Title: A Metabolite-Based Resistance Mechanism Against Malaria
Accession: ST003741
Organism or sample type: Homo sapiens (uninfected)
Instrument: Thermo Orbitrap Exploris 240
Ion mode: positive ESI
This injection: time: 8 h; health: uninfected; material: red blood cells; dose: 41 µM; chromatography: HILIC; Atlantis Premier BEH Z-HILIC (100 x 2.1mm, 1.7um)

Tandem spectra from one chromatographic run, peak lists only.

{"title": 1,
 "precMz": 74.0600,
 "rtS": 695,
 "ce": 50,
 "msms": [[46.0651, 999], [74.0602, 67]]}

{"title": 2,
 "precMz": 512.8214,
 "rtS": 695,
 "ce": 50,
 "msms": [[57.0108, 813], [101.1275, 897], [110.8806, 999], [145.9721, 832]]}

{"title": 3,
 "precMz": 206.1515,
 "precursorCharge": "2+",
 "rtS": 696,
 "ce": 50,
 "msms": [[56.0495, 11], [58.0651, 264], [59.0728, 24], [60.0807, 90], [69.0335, 11], [70.0650, 157], [81.0334, 12], [84.0806, 293], [128.1073, 38], [138.0912, 38], [143.1539, 13], [183.1491, 26], [184.1571, 62], [195.1489, 15], [206.1518, 999], [240.1714, 13], [241.1544, 91], [242.1580, 12]]}

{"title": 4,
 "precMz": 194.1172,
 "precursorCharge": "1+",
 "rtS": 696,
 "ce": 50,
 "msms": [[58.0651, 234], [107.0495, 287], [135.0439, 999], [194.1173, 533]]}

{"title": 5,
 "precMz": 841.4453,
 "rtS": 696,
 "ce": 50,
 "msms": [[993.0864, 971], [1665.1716, 999]]}

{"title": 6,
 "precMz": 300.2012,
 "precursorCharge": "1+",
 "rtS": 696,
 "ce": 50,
 "msms": [[55.0191, 920], [74.3025, 983], [109.4216, 956], [168.7782, 999]]}

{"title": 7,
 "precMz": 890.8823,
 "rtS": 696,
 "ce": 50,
 "msms": [[411.7324, 894], [424.6208, 916], [425.4980, 769], [442.4032, 788], [455.9408, 835], [456.8602, 759], [479.2230, 818], [482.4595, 807], [531.2465, 932], [536.7620, 932], [583.7982, 745], [612.1618, 806], [653.5014, 921], [665.6973, 826], [668.6609, 756], [721.1313, 999], [799.0101, 752], [843.9408, 926]]}

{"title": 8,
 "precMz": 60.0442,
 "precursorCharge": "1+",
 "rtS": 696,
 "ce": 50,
 "msms": [[42.0338, 19], [43.0178, 342], [60.0443, 999]]}

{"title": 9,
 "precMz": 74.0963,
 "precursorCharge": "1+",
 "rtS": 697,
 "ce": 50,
 "msms": [[46.0650, 108], [74.0964, 999]]}

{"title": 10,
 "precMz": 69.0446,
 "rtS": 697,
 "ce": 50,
 "msms": [[47.1505, 118], [49.7226, 122], [52.4173, 147], [69.0446, 999]]}

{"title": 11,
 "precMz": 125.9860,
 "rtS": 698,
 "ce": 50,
 "msms": [[45.8301, 168], [59.2997, 189], [70.2021, 156], [71.8715, 154], [77.7293, 158], [108.0443, 999], [116.0296, 177], [116.4221, 165]]}

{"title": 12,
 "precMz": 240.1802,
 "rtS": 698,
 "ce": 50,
 "msms": [[58.0651, 999], [93.8785, 551], [152.8536, 611]]}

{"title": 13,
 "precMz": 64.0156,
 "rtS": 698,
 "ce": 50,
 "msms": [[56.9950, 927], [58.9444, 999]]}

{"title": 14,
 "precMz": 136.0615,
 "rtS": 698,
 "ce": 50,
 "msms": [[69.9917, 80], [136.0619, 999]]}

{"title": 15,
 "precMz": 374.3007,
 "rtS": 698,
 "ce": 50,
 "msms": [[102.9781, 861], [105.8867, 967], [278.1406, 900], [366.9990, 999]]}

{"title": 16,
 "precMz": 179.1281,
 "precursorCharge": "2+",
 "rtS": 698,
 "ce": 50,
 "msms": [[60.0809, 91], [67.0542, 220], [70.0650, 440], [84.0808, 999], [85.0649, 169], [92.0784, 146], [96.0811, 89], [97.0883, 84], [124.0759, 99], [141.1024, 99], [147.6129, 309], [152.0704, 287], [169.0973, 89], [179.1289, 451], [183.1492, 118], [228.1705, 410], [229.1552, 268], [340.2233, 179]]}

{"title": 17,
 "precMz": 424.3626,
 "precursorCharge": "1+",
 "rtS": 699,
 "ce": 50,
 "msms": [[55.3849, 728], [89.0594, 999], [107.8186, 804], [111.0393, 828], [118.7648, 804], [149.5799, 758], [161.3826, 918], [192.3602, 742], [197.1756, 886]]}

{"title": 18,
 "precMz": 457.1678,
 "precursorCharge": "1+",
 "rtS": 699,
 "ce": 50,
 "msms": [[58.0652, 866], [127.0322, 999], [251.0431, 520], [271.1812, 385], [310.1128, 413], [447.7318, 371]]}

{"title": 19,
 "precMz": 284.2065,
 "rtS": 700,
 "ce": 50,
 "msms": [[53.8138, 865], [94.7388, 999], [113.1930, 864], [114.0437, 916], [150.0660, 856], [233.3629, 857], [247.8362, 886]]}

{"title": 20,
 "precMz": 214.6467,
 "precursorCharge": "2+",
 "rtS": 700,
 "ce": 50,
 "msms": [[58.6572, 779], [60.8598, 770], [70.0649, 938], [83.5243, 774], [85.5019, 763], [89.5708, 866], [94.2926, 999], [130.0067, 791], [193.2673, 880], [198.7705, 809]]}

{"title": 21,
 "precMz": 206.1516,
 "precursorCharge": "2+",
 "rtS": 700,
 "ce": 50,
 "msms": [[58.0651, 285], [59.0730, 19], [60.0808, 82], [69.0335, 10], [70.0651, 146], [81.0333, 9], [84.0807, 291], [98.0962, 15], [128.1069, 27], [130.0863, 12], [138.0913, 30], [143.1541, 13], [183.1484, 26], [184.1569, 60], [195.1493, 15], [206.1519, 999], [240.1710, 10], [241.1547, 94]]}

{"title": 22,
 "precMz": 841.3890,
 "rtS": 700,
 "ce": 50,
 "msms": [[418.8141, 999]]}

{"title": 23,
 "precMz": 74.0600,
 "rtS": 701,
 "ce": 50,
 "msms": [[46.0651, 999], [74.0601, 56]]}

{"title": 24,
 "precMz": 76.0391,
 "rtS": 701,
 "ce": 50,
 "msms": [[76.0392, 999]]}

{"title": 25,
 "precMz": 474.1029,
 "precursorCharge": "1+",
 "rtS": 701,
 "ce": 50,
 "msms": [[58.0418, 930], [70.0871, 915], [77.0115, 940], [184.0728, 999]]}

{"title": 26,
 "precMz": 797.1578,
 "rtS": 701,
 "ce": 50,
 "msms": [[616.5618, 999]]}

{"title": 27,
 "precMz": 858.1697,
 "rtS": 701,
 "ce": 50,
 "msms": [[117.3763, 830], [318.0056, 999]]}

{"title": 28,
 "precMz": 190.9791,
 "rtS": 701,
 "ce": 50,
 "msms": [[49.5062, 780], [52.4076, 662], [105.9628, 999]]}

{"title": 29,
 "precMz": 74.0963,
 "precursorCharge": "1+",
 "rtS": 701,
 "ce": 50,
 "msms": [[46.0651, 113], [74.0964, 999]]}

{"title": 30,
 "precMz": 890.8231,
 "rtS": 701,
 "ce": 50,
 "msms": [[756.4101, 974], [871.6266, 999]]}

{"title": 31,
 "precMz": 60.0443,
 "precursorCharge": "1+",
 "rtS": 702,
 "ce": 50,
 "msms": [[42.0337, 28], [43.0178, 391], [48.9928, 11], [60.0444, 999]]}

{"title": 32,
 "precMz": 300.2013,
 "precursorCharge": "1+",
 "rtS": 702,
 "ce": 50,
 "msms": [[58.8354, 999], [98.2452, 933]]}

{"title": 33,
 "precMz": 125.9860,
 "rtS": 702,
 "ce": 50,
 "msms": [[45.1339, 191], [45.2561, 206], [84.9598, 258], [108.0446, 999]]}

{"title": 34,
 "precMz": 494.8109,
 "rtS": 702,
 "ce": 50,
 "msms": [[52.9400, 999], [57.6414, 847], [130.7413, 911], [346.7951, 964]]}

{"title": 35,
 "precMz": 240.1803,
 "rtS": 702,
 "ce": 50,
 "msms": [[58.0651, 999], [98.8755, 572], [153.9071, 569], [172.8623, 663]]}

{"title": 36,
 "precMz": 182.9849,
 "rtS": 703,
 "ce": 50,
 "msms": [[70.0784, 952], [83.3837, 999], [116.0776, 818], [127.9159, 910]]}

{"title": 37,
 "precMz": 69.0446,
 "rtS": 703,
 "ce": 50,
 "msms": [[52.2844, 136], [65.8837, 143], [69.0447, 999]]}

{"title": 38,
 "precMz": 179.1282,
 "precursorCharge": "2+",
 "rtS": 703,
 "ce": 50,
 "msms": [[58.0650, 90], [59.0729, 99], [60.0806, 102], [67.0542, 259], [70.0651, 426], [84.0807, 999], [85.0647, 169], [92.0781, 173], [124.0759, 76], [142.0863, 84], [147.6124, 240], [152.0706, 278], [169.0973, 71], [179.1287, 441], [183.1493, 161], [228.1704, 418], [229.1535, 267], [340.2226, 140]]}

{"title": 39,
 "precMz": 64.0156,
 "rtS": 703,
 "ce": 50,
 "msms": [[46.3435, 999]]}

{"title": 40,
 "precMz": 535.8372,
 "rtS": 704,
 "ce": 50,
 "msms": [[90.1730, 991], [98.7118, 942], [112.6472, 889], [118.4491, 923], [121.9876, 915], [152.9013, 895], [174.6526, 988], [204.5502, 950], [411.1950, 999]]}

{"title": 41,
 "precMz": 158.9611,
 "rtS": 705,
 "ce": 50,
 "msms": [[58.3843, 499], [63.4730, 522], [72.0809, 999], [78.5876, 469], [91.0242, 497], [131.1182, 896]]}

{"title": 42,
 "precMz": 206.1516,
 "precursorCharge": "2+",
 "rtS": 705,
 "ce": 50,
 "msms": [[58.0651, 272], [59.0730, 14], [60.0807, 88], [70.0651, 137], [84.0807, 282], [98.0963, 13], [128.1069, 23], [130.0861, 10], [138.0915, 37], [143.1544, 15], [144.1380, 11], [183.1494, 35], [184.1567, 51], [195.1491, 11], [206.1519, 999], [240.1711, 13], [241.1548, 105], [284.1967, 10]]}

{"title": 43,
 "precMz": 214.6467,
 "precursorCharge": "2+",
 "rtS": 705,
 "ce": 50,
 "msms": [[50.3249, 300], [52.1283, 274], [53.1189, 271], [54.4663, 287], [58.0473, 309], [67.0546, 355], [70.0655, 627], [71.1387, 321], [84.0808, 999], [142.0869, 318], [147.6120, 288], [151.7151, 274], [152.0703, 311], [228.1699, 393], [254.1410, 251], [294.2191, 646], [297.0790, 296]]}

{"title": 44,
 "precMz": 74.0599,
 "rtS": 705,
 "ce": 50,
 "msms": [[46.0651, 999], [74.0603, 68]]}

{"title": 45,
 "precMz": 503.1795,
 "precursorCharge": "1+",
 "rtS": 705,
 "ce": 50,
 "msms": [[70.9250, 875], [315.7108, 948], [359.8344, 999], [365.9583, 890]]}

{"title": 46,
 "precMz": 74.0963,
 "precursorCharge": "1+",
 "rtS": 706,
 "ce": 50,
 "msms": [[46.0651, 110], [74.0963, 999]]}

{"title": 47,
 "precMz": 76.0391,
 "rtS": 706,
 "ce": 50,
 "msms": [[58.0653, 847], [64.6054, 584], [76.0393, 999]]}

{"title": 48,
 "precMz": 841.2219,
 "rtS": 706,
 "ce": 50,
 "msms": [[841.2427, 769], [1748.4885, 765], [3994.9395, 999]]}

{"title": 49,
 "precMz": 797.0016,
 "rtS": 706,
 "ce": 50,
 "msms": [[84.0807, 999], [110.0715, 810], [366.8252, 426], [470.4379, 437]]}

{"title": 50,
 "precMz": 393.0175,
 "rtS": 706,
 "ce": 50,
 "msms": [[70.9795, 378], [96.9751, 391], [124.9370, 715], [142.9481, 876], [181.0095, 999], [256.9821, 646], [358.3465, 398], [376.2115, 525], [393.0148, 490]]}

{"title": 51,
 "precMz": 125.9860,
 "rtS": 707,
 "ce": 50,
 "msms": [[81.0342, 209], [84.9597, 196], [108.0445, 999]]}

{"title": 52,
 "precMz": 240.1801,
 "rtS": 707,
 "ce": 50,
 "msms": [[58.0652, 999], [178.7847, 836], [235.0526, 813]]}

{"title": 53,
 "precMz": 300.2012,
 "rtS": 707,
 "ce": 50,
 "msms": [[66.1838, 990], [67.0336, 936], [77.9584, 982], [87.3132, 963], [116.8222, 999], [124.5070, 948]]}

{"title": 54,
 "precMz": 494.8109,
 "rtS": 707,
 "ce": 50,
 "msms": [[55.3394, 846], [65.6267, 999], [70.6569, 907], [77.4750, 906], [132.6824, 965], [160.4284, 942], [321.8190, 933], [471.9011, 977]]}

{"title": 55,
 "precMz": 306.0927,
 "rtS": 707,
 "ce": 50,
 "msms": [[83.9013, 874], [84.0438, 999], [149.1107, 993], [248.7351, 896]]}

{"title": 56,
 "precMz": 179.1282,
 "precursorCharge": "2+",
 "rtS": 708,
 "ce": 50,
 "msms": [[58.0650, 103], [59.0728, 79], [60.0807, 101], [67.0542, 253], [70.0650, 460], [84.0807, 999], [85.0646, 145], [92.0781, 183], [97.0885, 75], [124.0756, 80], [147.6122, 199], [152.0705, 266], [169.0974, 110], [179.1286, 476], [183.1491, 170], [228.1702, 411], [229.1541, 292], [340.2232, 142]]}

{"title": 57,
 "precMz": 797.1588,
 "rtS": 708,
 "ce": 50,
 "msms": [[84.0806, 999], [86.0964, 800], [110.0715, 951], [120.0807, 619], [129.1029, 367], [147.1678, 282], [275.0263, 361], [400.4147, 304], [585.2618, 328]]}

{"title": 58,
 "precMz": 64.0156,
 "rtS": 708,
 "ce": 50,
 "msms": [[41.3882, 999], [44.9655, 845], [47.0567, 970], [58.2566, 799]]}

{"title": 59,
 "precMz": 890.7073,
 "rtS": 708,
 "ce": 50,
 "msms": [[95.0311, 272], [110.0714, 999], [120.0813, 327], [129.1021, 416]]}

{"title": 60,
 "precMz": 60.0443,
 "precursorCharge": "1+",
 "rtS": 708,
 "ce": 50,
 "msms": [[41.1845, 11], [42.0337, 18], [43.0178, 340], [60.0444, 999]]}

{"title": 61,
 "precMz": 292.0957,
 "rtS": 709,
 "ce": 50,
 "msms": [[109.0761, 999], [153.0662, 462], [168.1504, 478], [212.1393, 437]]}

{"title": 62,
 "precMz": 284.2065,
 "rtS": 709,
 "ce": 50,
 "msms": [[55.9292, 924], [131.1190, 999], [222.2329, 952], [254.0207, 919]]}

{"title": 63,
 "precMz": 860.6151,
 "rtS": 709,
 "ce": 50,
 "msms": [[158.8673, 999], [267.3581, 915], [379.8488, 969], [388.6168, 905], [570.6718, 925]]}

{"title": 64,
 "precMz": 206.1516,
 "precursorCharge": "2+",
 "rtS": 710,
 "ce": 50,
 "msms": [[58.0650, 272], [59.0729, 17], [60.0807, 91], [67.0539, 12], [69.0335, 13], [70.0650, 153], [84.0807, 265], [98.0966, 17], [128.1070, 32], [138.0911, 35], [144.1380, 12], [183.1489, 19], [184.1569, 49], [195.1490, 16], [197.1473, 11], [206.1518, 999], [240.1708, 12], [241.1546, 98]]}

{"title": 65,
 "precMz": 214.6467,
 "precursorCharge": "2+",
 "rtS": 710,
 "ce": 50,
 "msms": [[58.0653, 193], [67.0544, 414], [70.0651, 525], [84.0807, 999], [90.0547, 259], [92.0779, 226], [110.0965, 172], [124.0748, 170], [141.1036, 131], [147.6129, 303], [152.0704, 396], [183.1497, 194], [191.6440, 203], [214.6465, 288], [228.1705, 403], [294.2178, 612], [309.2836, 132], [357.2469, 290]]}

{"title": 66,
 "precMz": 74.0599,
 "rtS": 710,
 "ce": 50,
 "msms": [[46.0651, 999], [74.0604, 67]]}

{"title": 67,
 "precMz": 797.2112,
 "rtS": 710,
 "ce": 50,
 "msms": [[410.7547, 999], [414.9512, 829], [439.2133, 719], [459.5617, 801], [480.5558, 819], [508.0854, 778], [524.1400, 755], [530.2776, 774], [538.5013, 721], [551.1113, 727], [551.3618, 735], [560.2651, 731], [582.6127, 875], [617.8338, 734], [674.1775, 777]]}

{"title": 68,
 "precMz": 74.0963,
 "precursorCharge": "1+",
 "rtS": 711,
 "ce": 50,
 "msms": [[46.0651, 120], [74.0964, 999]]}

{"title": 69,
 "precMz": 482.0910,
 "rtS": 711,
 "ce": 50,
 "msms": [[51.4070, 839], [74.0387, 818], [76.5003, 788], [79.2254, 933], [104.5369, 999], [137.0462, 935], [434.2184, 845]]}

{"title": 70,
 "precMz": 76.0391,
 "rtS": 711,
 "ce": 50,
 "msms": [[61.6887, 532], [76.0395, 999]]}

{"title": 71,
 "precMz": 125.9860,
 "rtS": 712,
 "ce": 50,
 "msms": [[43.0219, 241], [57.0698, 223], [84.9598, 417], [108.0445, 999]]}

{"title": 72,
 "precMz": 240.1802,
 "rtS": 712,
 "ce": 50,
 "msms": [[55.5224, 872], [58.6757, 765], [72.2990, 826], [91.4252, 999], [113.4407, 770]]}

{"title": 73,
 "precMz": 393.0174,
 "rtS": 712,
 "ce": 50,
 "msms": [[102.5786, 334], [110.5752, 361], [142.9486, 523], [181.0100, 534], [261.5981, 351], [322.2532, 999]]}

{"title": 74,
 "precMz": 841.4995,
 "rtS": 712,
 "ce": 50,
 "msms": [[110.0714, 999], [141.1007, 227], [144.8137, 227], [166.2075, 259], [191.2392, 268], [220.8828, 220], [224.2717, 237]]}
